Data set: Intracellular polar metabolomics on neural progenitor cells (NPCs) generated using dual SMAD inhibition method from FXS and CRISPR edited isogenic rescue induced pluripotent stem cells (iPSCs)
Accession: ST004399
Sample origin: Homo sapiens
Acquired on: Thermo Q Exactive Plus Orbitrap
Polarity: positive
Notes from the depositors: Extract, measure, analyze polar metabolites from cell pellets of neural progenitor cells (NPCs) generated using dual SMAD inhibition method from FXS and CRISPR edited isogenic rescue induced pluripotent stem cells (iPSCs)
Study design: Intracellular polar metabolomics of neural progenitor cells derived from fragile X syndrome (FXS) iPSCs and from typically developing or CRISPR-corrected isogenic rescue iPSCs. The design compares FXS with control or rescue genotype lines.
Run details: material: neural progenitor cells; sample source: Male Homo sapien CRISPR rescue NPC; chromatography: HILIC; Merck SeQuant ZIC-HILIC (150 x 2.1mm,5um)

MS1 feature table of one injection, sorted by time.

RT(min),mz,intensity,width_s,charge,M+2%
7.94,97.029,1.7e5,33,-,-
7.94,210.076,1.4e5,16,-,-
7.94,284.079,1.4e5,16,-,-
7.94,222.123,1.2e5,34,-,-
7.94,73.085,1.2e5,24,-,-
7.94,184.144,1.1e5,37,-,-
7.94,131.081,1.1e5,40,-,-
7.94,233.092,1.1e5,57,-,-
7.94,200.139,1.1e5,27,-,-
7.94,169.133,8.6e4,17,-,-
7.94,115.070,8.2e4,11,-,-
7.96,166.134,1.8e5,53,-,-
7.96,198.076,1.7e5,38,-,-
7.96,268.084,1.2e5,50,-,-
7.96,178.097,1.0e5,23,-,-
7.96,213.159,9.4e4,9,-,-
7.96,171.153,5.9e4,11,-,-
7.99,252.144,6.8e5,63,1,-
7.99,154.134,5.6e5,57,-,-
7.99,133.074,5.5e5,10,-,-
7.99,194.077,3.4e5,9,-,-
7.99,158.129,3.2e5,58,-,-
7.99,165.051,2.5e5,19,-,-
7.99,225.144,1.9e5,34,-,-
7.99,136.087,1.7e5,23,-,-
7.99,768.121,1.6e5,14,-,-
7.99,170.033,1.3e5,6,-,-
7.99,236.139,1.1e5,28,-,-
7.99,150.103,9.7e4,29,-,-
7.99,103.123,8.1e4,20,-,-
7.99,250.118,7.9e4,46,-,-
7.99,130.106,7.4e4,14,-,-
8.01,144.113,5.5e5,27,-,-
8.01,335.094,4.9e5,26,-,-
8.01,89.108,3.2e5,61,-,-
8.01,139.106,2.7e5,34,-,-
8.01,203.052,2.6e5,13,-,-
8.01,257.113,2.2e5,181,-,-
8.01,119.118,1.4e5,60,-,-
8.01,168.113,1.4e5,54,-,-
8.01,132.083,1.2e5,9,-,-
8.01,180.102,1.2e5,33,-,-
8.01,172.045,1.1e5,7,-,-
8.01,196.097,1.1e5,17,-,-
8.01,215.139,1.1e5,63,-,-
8.01,166.064,8.4e4,26,-,-
8.03,179.118,2.1e5,53,-,-
8.03,247.106,1.6e5,60,-,-
8.03,213.072,1.1e5,7,-,-
8.06,151.086,3.4e5,55,-,-
8.06,112.112,1.6e5,57,-,-
8.06,406.131,1.3e5,30,-,-
8.06,365.205,8.4e4,13,-,-
8.06,270.097,7.0e4,31,-,-
8.08,178.071,5.6e5,11,-,-
8.08,280.091,3.9e5,16,-,-
8.08,264.191,3.4e5,47,-,-
8.08,296.065,3.2e5,14,-,-
8.08,405.209,3.0e5,13,-,-
8.08,146.980,3.0e5,18,-,-
8.08,358.218,2.4e5,28,-,-
8.08,255.155,2.1e5,27,-,-
8.08,221.186,1.3e5,17,-,-
8.08,150.091,1.1e5,26,-,-
8.08,234.123,8.1e4,10,-,-
8.08,282.202,7.1e4,10,-,-
8.10,194.129,6.0e5,44,1,-
8.10,230.150,5.0e5,33,-,-
8.10,191.040,4.0e5,21,-,-
8.10,170.129,3.8e5,34,-,-
8.10,176.118,3.6e5,30,-,-
8.10,231.134,3.3e5,33,-,-
8.10,167.118,1.8e5,53,-,-
8.10,217.129,1.6e5,11,-,-
8.10,239.160,1.6e5,21,-,-
8.10,174.102,1.0e5,24,-,-
8.10,188.139,9.6e4,24,-,-
8.13,153.066,5.4e5,17,-,-
8.13,211.107,5.3e5,28,-,-
8.13,193.097,3.5e5,57,-,-
8.13,337.096,3.1e5,20,-,-
8.13,218.128,2.7e5,24,-,-
8.13,129.139,2.7e5,55,-,-
8.13,340.153,2.5e5,14,-,-
8.13,132.149,2.4e5,67,-,-
8.13,248.233,1.7e5,33,-,-
8.13,175.086,1.4e5,28,-,-
8.13,222.181,1.3e5,53,-,-
8.13,147.149,9.9e4,11,-,-
8.15,185.032,6.1e5,18,-,-
8.15,255.097,4.5e5,10,-,-
8.15,278.065,3.9e5,14,-,-
8.15,147.067,3.6e5,14,-,-
8.15,142.097,2.8e5,70,-,-
8.15,170.058,1.8e5,9,-,-
8.15,105.122,1.7e5,57,-,-
8.15,231.181,1.3e5,48,-,-
8.15,505.148,1.3e5,11,-,-
8.15,182.165,1.1e5,31,-,-
8.15,315.127,1.1e5,13,-,-
8.17,130.034,5.3e5,11,-,-
8.17,147.058,5.3e5,13,-,-
8.17,103.087,4.9e5,20,-,-
8.17,147.095,3.8e5,11,-,-
8.17,130.066,3.6e5,8,-,-
8.17,147.063,3.1e5,10,-,-
8.17,130.039,2.9e5,11,-,-
8.17,147.087,2.7e5,7,-,-
8.17,206.129,1.4e5,46,-,-
8.17,292.186,1.1e5,10,-,-
8.20,542.068,4.2e5,16,-,-
8.20,686.097,3.8e5,14,1,-
8.20,331.092,3.0e5,16,-,-
8.20,191.186,2.8e5,67,-,-
8.20,445.164,2.1e5,13,-,-
8.20,184.108,1.4e5,54,-,-
8.20,306.181,1.2e5,10,-,-
8.20,161.128,1.2e5,68,-,-
8.20,222.076,1.1e5,67,-,-
8.22,85.029,5.1e5,13,-,-
8.22,173.092,4.0e5,18,-,-
8.22,92.017,4.0e5,10,-,-
8.22,112.039,3.8e5,14,-,-
8.22,126.022,3.8e5,13,-,-
8.22,79.042,3.5e5,14,-,-
8.22,73.790,3.3e5,11,-,-
8.22,268.186,2.9e5,30,-,-
8.22,206.081,1.9e5,13,-,-
8.22,461.183,1.9e5,10,-,-
8.22,82.014,1.8e5,55,-,-
8.22,213.094,1.5e5,31,-,-
8.22,203.223,1.5e5,43,-,-
8.22,208.097,1.2e5,27,-,-
8.22,120.081,1.1e5,34,-,-
8.22,317.112,1.1e5,10,-,-
8.22,174.160,9.1e4,11,-,-
8.25,80.050,6.6e5,16,-,-
8.25,210.072,5.4e5,16,-,-
8.25,225.053,2.9e5,20,-,-
8.25,140.070,2.9e5,53,-,-
8.25,235.080,2.6e5,24,-,-
8.25,236.072,2.5e5,17,-,-
8.25,85.042,2.4e5,16,-,-
8.25,358.163,2.3e5,13,-,-
8.25,156.065,2.3e5,16,-,-
8.25,226.050,2.3e5,14,-,-
8.25,112.023,1.9e5,11,-,-
8.25,164.070,1.8e5,26,-,-
8.25,85.052,1.8e5,8,-,-
8.25,145.069,1.1e5,14,-,-
8.25,154.050,1.0e5,27,-,-
8.25,95.013,9.6e4,10,-,-
8.27,294.202,3.0e5,58,-,-
8.27,130.060,2.9e5,13,-,-
8.27,147.132,2.7e5,11,-,-
8.27,268.118,2.4e5,27,-,-
8.27,524.058,1.8e5,7,-,-
8.27,198.123,1.7e5,64,-,-
8.27,180.065,1.5e5,65,-,-
8.27,477.160,1.4e5,10,-,-
8.27,149.128,1.3e5,48,-,-
8.27,124.052,8.7e4,24,-,-
8.29,238.118,2.7e5,20,-,-
8.29,83.050,2.0e5,27,-,-
8.29,166.064,1.1e5,18,-,-
8.29,120.091,1.1e5,21,-,-
8.29,213.087,9.4e4,13,-,-
8.32,70.066,4.5e5,61,-,-
8.32,225.087,3.5e5,11,-,-
8.32,82.066,1.6e5,43,-,-
8.32,156.113,1.6e5,51,-,-
8.32,207.076,1.4e5,17,-,-
8.32,237.087,1.3e5,17,-,-
8.32,252.191,1.2e5,47,-,-
8.32,339.373,1.2e5,21,-,-
8.32,210.112,1.1e5,20,-,-
8.32,230.140,9.9e4,20,-,-
8.32,203.102,8.0e4,13,-,-
8.34,280.186,6.4e5,47,-,-
8.34,87.056,5.2e5,13,-,-
8.34,381.079,5.0e5,13,-,-
8.34,181.097,4.4e5,31,-,-
8.34,239.102,3.9e5,20,-,-
8.34,208.108,3.5e5,17,-,-
8.34,243.097,2.7e5,18,-,-
8.34,178.134,2.5e5,51,-,-
8.34,227.102,2.3e5,37,-,-
8.34,265.166,2.2e5,13,-,-
8.34,360.149,2.1e5,13,-,-
8.34,163.086,2.0e5,14,-,-
8.34,204.123,2.0e5,9,-,-
8.34,116.034,1.9e5,10,-,-
8.34,154.097,1.8e5,51,-,-
8.34,147.091,1.6e5,7,-,-
8.34,220.108,1.6e5,13,-,-
8.34,196.144,1.5e5,30,-,-
8.34,221.092,1.3e5,23,-,-
8.34,118.134,1.3e5,61,-,-
8.34,224.091,1.2e5,30,-,-
8.34,151.061,1.1e5,14,-,-
8.34,160.097,9.7e4,16,-,-
8.34,145.050,9.6e4,16,-,-
8.34,186.196,9.1e4,14,-,-
8.34,250.118,7.5e4,10,-,-
8.36,155.043,1.9e5,9,-,-
8.36,180.113,1.9e5,33,-,-
8.36,127.039,1.7e5,21,-,-
8.36,246.181,1.5e5,17,-,-
8.36,179.081,1.4e5,28,-,-
8.36,416.373,1.2e5,26,-,-
8.36,136.076,1.1e5,16,-,-
8.36,176.070,9.9e4,16,-,-
8.36,126.091,9.0e4,7,-,-
8.36,103.123,8.5e4,10,-,-
8.39,165.102,6.0e5,17,-,-
8.39,182.129,4.1e5,30,-,-
8.39,210.124,2.0e5,31,-,-
8.39,198.076,1.3e5,24,-,-
8.39,175.086,1.1e5,23,-,-
8.39,138.091,1.1e5,14,-,-
8.39,222.112,1.0e5,18,-,-
8.39,333.334,8.7e4,21,-,-
8.39,117.066,8.7e4,11,-,-
8.41,183.113,3.1e5,27,-,-
8.41,251.096,2.4e5,11,-,-
8.41,344.065,2.0e5,10,-,-
8.41,223.165,2.0e5,61,-,-
8.44,112.051,4.3e5,18,-,-
8.44,142.134,2.6e5,54,-,-
8.44,190.071,1.8e5,10,-,-
8.44,253.085,1.0e5,7,-,-
8.44,220.133,9.1e4,17,-,-
8.44,131.162,9.1e4,23,-,-
8.44,241.118,8.1e4,9,-,-
8.46,91.054,1.7e5,17,-,-
8.46,541.161,1.3e5,14,-,-
8.46,284.196,1.1e5,17,-,-
8.46,136.087,9.3e4,23,-,-
8.46,164.128,8.9e4,9,-,-
8.46,136.056,8.8e4,9,-,-
8.48,330.061,2.6e5,7,-,-
8.48,142.032,1.6e5,16,-,-
8.48,346.037,8.3e4,11,-,-
8.48,206.102,8.0e4,17,-,-
8.48,202.107,7.9e4,24,-,-
8.48,89.072,7.8e4,17,-,-
8.51,615.174,3.6e5,10,-,-
8.51,137.071,2.3e5,88,-,-
8.51,637.143,2.0e5,7,-,-
8.51,659.125,1.5e5,9,-,-
8.51,143.154,1.3e5,24,-,-
8.51,222.123,1.2e5,17,-,-
8.51,248.112,1.1e5,16,-,-
8.51,236.091,9.6e4,16,-,-
8.51,239.149,7.8e4,13,-,-
8.53,179.154,5.7e5,45,-,-
8.53,386.068,3.6e5,11,-,-
8.53,100.022,1.8e5,9,-,-
8.53,290.080,1.8e5,14,-,-
8.53,77.022,1.4e5,13,-,-
8.53,352.054,1.3e5,14,-,-
8.53,118.082,1.2e5,9,-,-
8.53,209.149,1.1e5,54,-,-
8.53,230.102,8.9e4,9,-,-
8.53,268.123,8.2e4,11,-,-
8.55,233.059,5.5e5,11,-,-
8.55,162.022,3.6e5,11,-,-
8.55,266.123,1.3e5,10,-,-
8.55,653.121,1.3e5,10,-,-
8.55,251.102,1.0e5,23,-,-
8.55,101.060,9.2e4,13,-,-
8.55,122.071,8.9e4,9,-,-
8.58,245.059,5.6e5,11,-,-
8.58,519.178,3.8e5,11,-,-
8.58,264.101,3.1e5,10,-,-
8.58,91.055,1.6e5,20,-,-
8.58,240.086,1.3e5,10,-,-
8.58,348.044,1.1e5,11,-,-
8.58,428.275,1.1e5,16,-,-
8.58,189.123,1.0e5,20,-,-
8.58,333.168,9.5e4,11,-,-
8.58,165.113,9.3e4,31,-,-
8.58,270.097,8.1e4,10,-,-
8.58,147.149,7.1e4,11,-,-
8.60,130.044,3.8e5,7,-,-
8.60,477.113,3.4e5,9,-,-
8.60,130.054,2.6e5,7,-,-
8.60,206.025,2.2e5,14,-,-
8.60,183.080,2.0e5,20,-,-
8.60,163.006,1.9e5,11,-,-
8.60,493.090,1.6e5,6,-,-
8.60,105.045,1.2e5,113,-,-
8.60,167.093,1.1e5,23,-,-
8.60,333.177,1.1e5,6,-,-
8.60,180.062,9.5e4,9,-,-
8.60,252.048,8.7e4,10,-,-
8.62,317.082,6.1e5,10,1,20
8.62,76.040,5.1e5,11,-,-
8.62,226.037,3.5e5,8,-,-
8.62,211.056,3.4e5,13,-,-
8.62,252.107,2.4e5,7,-,-
8.62,214.099,2.2e5,20,-,-
8.62,333.060,2.0e5,10,-,-
8.62,212.084,1.4e5,8,-,-
8.62,179.064,1.4e5,21,-,-
8.62,212.105,1.3e5,14,-,-
8.62,75.058,8.2e4,16,-,-
8.65,216.063,4.5e5,10,-,-
8.65,118.061,3.3e5,8,-,-
8.65,227.034,1.9e5,11,-,-
8.65,252.082,9.8e4,8,-,-
8.67,85.029,5.9e5,10,-,-
8.67,513.140,5.6e5,7,-,-
8.67,131.034,4.9e5,14,-,-
8.67,245.113,3.6e5,10,-,-
8.67,131.047,2.3e5,13,-,-
8.67,85.042,1.7e5,16,-,-
8.67,150.074,1.6e5,139,-,-
8.70,298.096,5.9e5,17,-,-
8.70,284.032,3.6e5,24,-,-
8.70,505.083,2.1e5,16,-,-
8.70,228.232,1.4e5,21,-,-
8.70,156.149,1.4e5,50,-,-
8.70,151.096,1.3e5,23,-,-
8.72,353.095,4.5e5,8,-,-
8.72,207.058,2.3e5,13,-,-
8.74,582.210,6.2e5,10,-,-
8.74,487.072,4.2e5,10,-,-
8.74,469.657,3.6e5,10,-,-
8.74,126.091,1.1e5,16,-,-
8.77,140.011,3.6e5,10,-,-
8.77,316.574,3.3e5,8,-,-
8.77,166.026,3.2e5,14,-,-
8.77,417.112,3.1e5,11,-,-
8.77,182.866,1.5e5,7,-,-
8.77,185.293,1.4e5,11,-,-
8.77,91.784,1.3e5,7,-,-
8.79,265.079,4.6e5,17,-,-
8.79,449.088,4.0e5,13,-,-
8.79,405.095,3.0e5,11,-,-
8.79,111.044,3.0e5,70,-,-
8.79,307.575,2.4e5,10,-,-
8.79,159.076,2.2e5,24,-,-
8.79,294.579,1.7e5,10,-,-
8.79,378.624,1.5e5,8,-,-
8.79,166.064,1.4e5,41,-,-
8.81,286.590,3.7e5,10,2,-
8.81,120.102,2.5e5,11,-,-
8.81,140.070,1.9e5,18,-,-
8.81,473.138,1.7e5,13,-,-
8.81,192.065,1.6e5,10,-,-
8.81,119.085,1.5e5,7,-,-
8.81,71.073,1.4e5,7,-,-
8.84,578.226,5.1e5,10,-,-
8.84,223.165,1.7e5,33,-,-
8.84,211.107,1.6e5,44,-,-
8.84,166.046,1.2e5,78,-,-
8.86,74.024,2.2e5,9,-,-
8.86,116.034,1.8e5,10,-,-
8.86,339.079,1.5e5,9,-,-
8.88,221.186,2.0e5,14,-,-
8.88,112.112,1.3e5,10,-,-
8.91,316.190,5.0e5,18,-,-
8.91,315.206,1.1e5,7,-,-
8.93,158.129,1.6e5,31,-,-
8.93,417.142,1.6e5,18,-,-
8.93,210.196,1.0e5,31,-,-
8.95,144.113,2.0e5,31,-,-
8.95,268.186,1.4e5,9,-,-
8.95,271.103,9.4e4,9,-,-
8.95,130.123,9.3e4,33,-,-
8.95,118.134,8.1e4,7,-,-
8.95,252.191,6.8e4,10,-,-
8.98,280.186,3.6e5,10,-,-
8.98,183.080,1.1e5,10,-,-
8.98,250.176,1.1e5,9,-,-
8.98,165.068,1.1e5,30,-,-
8.98,71.074,1.1e5,26,-,-
9.00,73.085,8.1e4,13,-,-
9.00,255.154,6.8e4,7,-,-
9.00,326.228,6.5e4,6,-,-
9.03,308.064,2.1e5,9,-,-
9.03,222.116,1.2e5,16,-,-
9.03,139.988,7.6e4,14,-,-
9.03,224.091,6.6e4,9,-,-
9.05,431.072,2.5e5,11,-,-
9.05,192.032,1.5e5,14,-,-
9.05,165.113,1.0e5,36,-,-
9.05,154.097,1.0e5,34,-,-
9.05,148.080,9.0e4,17,-,-
9.05,381.079,8.2e4,13,-,-
9.05,339.264,7.8e4,14,-,-
9.05,205.097,7.7e4,9,-,-
9.05,155.154,7.5e4,33,-,-
9.05,112.040,7.4e4,60,-,-
9.05,87.044,7.1e4,17,-,-
9.05,791.153,6.7e4,9,-,-
9.07,132.077,4.1e5,13,-,-
9.07,282.118,1.4e5,14,-,-
9.07,164.128,9.8e4,41,-,-
